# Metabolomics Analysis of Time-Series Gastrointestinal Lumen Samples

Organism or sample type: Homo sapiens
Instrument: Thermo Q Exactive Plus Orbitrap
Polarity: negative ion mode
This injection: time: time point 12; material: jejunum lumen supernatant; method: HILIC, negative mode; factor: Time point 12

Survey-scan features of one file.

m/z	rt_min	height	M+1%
113.006	7.89	4.1e5	-
124.120	7.89	2.5e5	-
244.129	7.89	1.4e5	-
231.134	7.89	1.1e5	-
520.909	7.89	5.5e5	-
588.896	7.89	4.4e5	-
326.087	7.89	3.4e5	17
656.884	7.89	2.5e5	15
724.871	7.89	2.0e5	-
792.859	7.89	9.5e4	-
133.065	7.89	8.0e4	-
100.932	7.90	4.0e5	-
217.118	7.90	2.3e5	-
113.004	7.90	1.6e5	-
89.023	7.91	5.1e5	4
75.007	7.92	1.8e5	-
299.097	7.92	9.5e4	-
179.055	7.92	4.8e5	5
225.060	7.92	1.9e5	9
180.065	7.92	1.2e5	-
113.023	7.92	1.2e5	5
119.033	7.92	1.1e5	-
101.023	7.92	1.0e5	-
71.012	7.92	8.9e4	-
143.033	7.92	7.8e4	-
115.919	7.92	1.8e5	-
87.007	7.92	1.1e5	-
75.007	7.93	1.8e5	-
115.919	7.93	1.4e5	-
113.987	7.94	3.8e5	-
124.121	7.94	2.6e5	9
192.108	7.94	7.8e4	-
75.007	7.94	1.6e5	-
87.007	7.94	9.8e4	-
116.070	7.95	1.5e5	6
96.019	7.95	9.7e4	-
345.177	7.95	1.3e5	15
257.077	7.96	1.8e5	13
113.007	7.96	9.1e4	-
75.007	7.96	1.5e5	-
113.987	7.97	3.0e5	-
330.166	7.97	7.7e4	14
259.129	7.97	4.6e5	12
260.023	7.97	1.1e5	10
124.120	7.98	2.0e5	-
455.139	7.98	2.1e5	21
87.007	7.98	1.3e5	-
239.076	7.99	4.5e5	9
100.932	7.99	4.2e5	-
332.182	7.99	3.8e5	15
115.919	7.99	2.7e5	-
116.927	7.99	1.6e5	-
75.007	7.99	1.3e5	-
423.235	7.99	1.2e5	20
101.023	7.99	9.7e4	3
139.050	7.99	9.5e4	-
89.023	8.00	5.2e5	-
251.103	8.00	1.9e5	12
293.113	8.00	1.5e5	17
229.047	8.00	1.4e5	-
144.922	8.00	1.3e5	-
102.955	8.00	8.9e4	-
215.032	8.01	1.9e5	6
132.866	8.01	1.5e5	-
350.654	8.01	1.6e5	32
285.106	8.02	1.4e5	12
318.166	8.03	3.5e5	14
233.077	8.03	2.6e5	9
575.303	8.03	1.1e5	25
116.024	8.03	8.1e4	-
187.107	8.03	8.1e4	10
245.113	8.03	4.4e5	11
100.932	8.03	4.2e5	-
243.061	8.03	3.7e5	11
173.044	8.03	3.7e5	8
116.927	8.03	3.3e5	-
288.156	8.03	3.2e5	14
132.866	8.03	1.7e5	-
285.054	8.03	1.1e5	14
550.251	8.03	1.1e5	25
241.032	8.03	9.3e4	9
215.066	8.04	3.7e5	10
205.064	8.04	1.6e5	10
427.218	8.04	1.2e5	19
316.150	8.04	1.1e5	16
261.072	8.04	8.6e4	-
185.092	8.05	2.2e5	8
61.987	8.05	1.1e5	-
292.129	8.05	1.9e5	15
242.077	8.05	1.1e5	11
347.135	8.07	9.4e4	18
218.962	8.08	7.5e4	-
61.987	8.08	1.2e5	-
133.049	8.08	2.1e5	-
132.866	8.08	1.9e5	-
241.080	8.08	1.6e5	7
342.166	8.08	1.0e5	15
65.013	8.09	1.0e5	-
275.070	8.10	1.4e5	13
100.932	8.10	3.5e5	-
116.927	8.10	3.1e5	-
281.113	8.10	1.8e5	15
446.224	8.10	1.2e5	17
393.177	8.10	8.1e4	20
171.040	8.11	8.2e4	-
258.145	8.12	2.5e5	12
342.127	8.12	8.2e4	-
259.129	8.12	2.1e5	13
324.080	8.12	1.1e5	-
75.007	8.13	1.3e5	-
208.933	8.13	1.2e5	-
301.151	8.13	7.8e4	-
89.023	8.14	3.5e5	-
102.955	8.14	9.6e4	-
116.927	8.14	3.0e5	-
100.932	8.16	3.5e5	-
132.866	8.16	2.2e5	-
285.106	8.16	1.4e5	13
263.106	8.16	2.0e5	12
237.087	8.16	1.7e5	15
116.927	8.18	3.7e5	-
261.028	8.18	2.2e5	6
278.114	8.18	2.2e5	14
675.313	8.18	8.1e4	31
174.076	8.19	5.4e5	7
227.103	8.19	3.5e5	13
463.266	8.19	2.1e5	22
345.177	8.19	9.9e4	-
130.086	8.19	8.3e4	-
91.058	8.20	4.8e5	-
88.039	8.20	4.5e5	3
201.067	8.20	2.5e5	9
133.079	8.20	2.2e5	-
198.048	8.20	2.2e5	-
130.061	8.20	2.1e5	-
276.101	8.20	3.7e5	11
235.075	8.20	2.8e5	11
177.039	8.20	8.3e4	-
89.023	8.21	4.2e5	-
229.936	8.21	2.4e5	-
656.361	8.21	1.5e5	44
175.023	8.21	1.1e5	-
347.074	8.21	1.1e5	-
316.150	8.21	9.7e4	-
311.097	8.21	7.8e4	-
116.927	8.22	5.6e5	-
281.113	8.22	5.5e5	14
232.930	8.22	4.8e5	-
133.049	8.22	4.5e5	6
100.932	8.22	3.9e5	-
172.957	8.22	3.2e5	-
92.064	8.22	3.0e5	-
185.092	8.22	2.9e5	8
219.050	8.22	2.2e5	9
367.102	8.22	2.1e5	-
387.113	8.22	2.0e5	17
448.306	8.22	1.9e5	30
140.985	8.22	1.6e5	-
278.998	8.22	1.6e5	-
487.251	8.22	1.5e5	27
75.007	8.22	1.5e5	-
277.992	8.22	1.5e5	-
87.007	8.22	1.4e5	-
318.109	8.22	1.4e5	21
464.300	8.22	1.3e5	28
119.033	8.22	1.3e5	-
352.103	8.22	1.2e5	38
498.288	8.22	1.1e5	40
545.219	8.22	9.5e4	-
274.973	8.22	9.1e4	-
131.033	8.22	8.6e4	-
437.203	8.22	8.5e4	-
61.987	8.23	2.3e5	-
330.166	8.23	2.3e5	12
147.028	8.23	2.1e5	-
188.940	8.23	1.6e5	-
271.090	8.23	1.4e5	-
129.018	8.23	1.4e5	-
285.054	8.23	1.3e5	16
221.066	8.23	9.2e4	-
504.266	8.23	8.1e4	22
94.979	8.23	7.8e4	-
245.077	8.23	2.8e5	9
132.866	8.23	2.0e5	-
196.071	8.23	1.5e5	-
338.135	8.23	9.0e4	-
157.930	8.23	8.9e4	-
116.927	8.25	5.0e5	-
349.090	8.25	2.0e5	12
298.101	8.25	1.8e5	15
266.091	8.25	1.7e5	-
375.187	8.25	8.2e4	-
262.086	8.25	2.2e5	9
237.087	8.25	1.7e5	-
514.250	8.26	8.7e4	30
634.283	8.27	2.0e5	33
267.095	8.27	1.7e5	9
279.098	8.29	4.0e5	15
261.087	8.29	1.2e5	-
318.166	8.29	5.4e5	15
